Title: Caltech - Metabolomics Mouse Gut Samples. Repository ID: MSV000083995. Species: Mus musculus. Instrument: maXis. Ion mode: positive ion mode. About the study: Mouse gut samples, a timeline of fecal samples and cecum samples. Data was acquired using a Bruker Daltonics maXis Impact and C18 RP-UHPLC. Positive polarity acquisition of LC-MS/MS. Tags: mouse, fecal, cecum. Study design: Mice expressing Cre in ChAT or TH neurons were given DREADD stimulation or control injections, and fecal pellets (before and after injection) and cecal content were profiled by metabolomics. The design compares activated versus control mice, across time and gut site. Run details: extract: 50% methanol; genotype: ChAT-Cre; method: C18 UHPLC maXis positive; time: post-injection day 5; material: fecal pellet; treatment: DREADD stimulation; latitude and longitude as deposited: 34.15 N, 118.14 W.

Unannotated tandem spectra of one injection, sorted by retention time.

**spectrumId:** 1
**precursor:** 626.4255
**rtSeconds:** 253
626.4269: 5 / 624.0339: 26 / 623.0322: 100 / 622.0278: 5 / 559.0192: 5 / 542.0144: 5
541.0087: 13 / 540.0071: 3 / 478.9894: 5 / 477.9886: 4 / 477.0004: 2 / 456.9914: 2
416.9738: 2

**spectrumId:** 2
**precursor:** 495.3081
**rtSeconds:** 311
495.3065: 100 / 451.2480: 4

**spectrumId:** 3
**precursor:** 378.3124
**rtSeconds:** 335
378.3130: 43 / 361.2806: 5 / 334.3247: 18 / 333.3171: 8 / 332.3050: 34 / 317.2944: 5
306.2987: 24 / 305.2961: 100 / 95.0595: 10

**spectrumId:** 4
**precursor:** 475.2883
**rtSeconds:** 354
475.2876: 100 / 417.2815: 21

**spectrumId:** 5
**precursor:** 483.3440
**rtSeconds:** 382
483.3448: 100 / 481.3251: 34

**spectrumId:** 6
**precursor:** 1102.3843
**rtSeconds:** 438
646.0056: 3 / 645.0117: 13 / 644.0110: 100 / 483.3712: 3 / 482.3678: 17 / 481.3636: 33

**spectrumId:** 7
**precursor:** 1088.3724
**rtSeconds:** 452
646.0172: 4 / 645.0113: 12 / 644.0132: 100 / 469.3540: 4 / 468.3542: 29 / 467.3513: 63

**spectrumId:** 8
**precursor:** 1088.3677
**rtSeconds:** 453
645.0125: 33 / 644.0107: 100 / 485.3709: 5 / 468.3540: 34 / 467.3513: 97

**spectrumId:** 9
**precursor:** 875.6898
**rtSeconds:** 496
469.3575: 4 / 468.3549: 12 / 467.3500: 49 / 451.3465: 5 / 450.3438: 31 / 449.3392: 100

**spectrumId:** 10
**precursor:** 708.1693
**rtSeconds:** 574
708.1695: 55 / 707.1678: 100

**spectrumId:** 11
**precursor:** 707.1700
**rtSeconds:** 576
707.1683: 100

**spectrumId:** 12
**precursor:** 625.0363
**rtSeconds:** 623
623.0316: 19 / 622.0284: 100 / 558.0164: 4 / 540.0059: 11 / 477.9886: 4 / 475.9956: 2
393.9712: 2

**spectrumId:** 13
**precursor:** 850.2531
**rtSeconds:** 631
445.1226: 11 / 430.0941: 10 / 429.0868: 19 / 372.1049: 13 / 371.0996: 22 / 359.0293: 23
357.0722: 21 / 356.0707: 27 / 355.0706: 100 / 341.0167: 14 / 299.0633: 27 / 285.0074: 14
281.0540: 12 / 223.0645: 17

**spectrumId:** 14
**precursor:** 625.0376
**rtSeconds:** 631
623.0320: 18 / 622.0291: 100 / 558.0167: 4 / 540.0071: 12 / 477.9899: 4 / 475.9947: 3
455.9903: 2 / 415.9723: 2 / 413.9788: 2 / 393.9714: 3

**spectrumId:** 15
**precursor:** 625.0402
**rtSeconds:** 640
623.0311: 18 / 622.0286: 100 / 558.0193: 4 / 540.0060: 11 / 477.9897: 4 / 475.9956: 3
455.9877: 2

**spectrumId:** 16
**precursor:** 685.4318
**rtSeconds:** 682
685.4365: 100 / 560.5250: 2 / 559.5110: 2

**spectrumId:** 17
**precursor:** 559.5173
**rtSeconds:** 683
559.5181: 100 / 559.3691: 1

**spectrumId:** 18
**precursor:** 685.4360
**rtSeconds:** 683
685.4351: 100 / 559.5197: 1

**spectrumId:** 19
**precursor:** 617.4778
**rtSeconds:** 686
615.5827: 8 / 561.5177: 12 / 560.5209: 44 / 559.5192: 100 / 558.0168: 12 / 540.0062: 34
477.9851: 7 / 476.0028: 10 / 457.9909: 3 / 415.9774: 5 / 413.9740: 5 / 393.9668: 5
351.9624: 3 / 267.9433: 3

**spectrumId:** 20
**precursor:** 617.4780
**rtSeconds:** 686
615.5739: 4 / 561.5253: 8 / 560.5213: 38 / 559.5190: 100 / 559.0259: 3 / 558.0225: 4
540.0077: 31 / 477.9875: 11 / 476.0039: 6 / 455.9948: 5 / 415.9668: 4 / 413.9827: 4
393.9706: 7 / 351.9596: 4

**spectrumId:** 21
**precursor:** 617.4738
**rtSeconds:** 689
560.5232: 25 / 559.5170: 100 / 558.0131: 24 / 540.0049: 77 / 477.9857: 32 / 475.9931: 20
455.9922: 41 / 413.9739: 11 / 393.9698: 20 / 331.9529: 11 / 329.9588: 10 / 287.9430: 12

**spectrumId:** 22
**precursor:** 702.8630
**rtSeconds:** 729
430.9135: 4 / 362.9252: 17 / 294.9389: 4 / 227.9543: 6 / 226.9510: 100 / 158.9646: 21
90.9756: 4
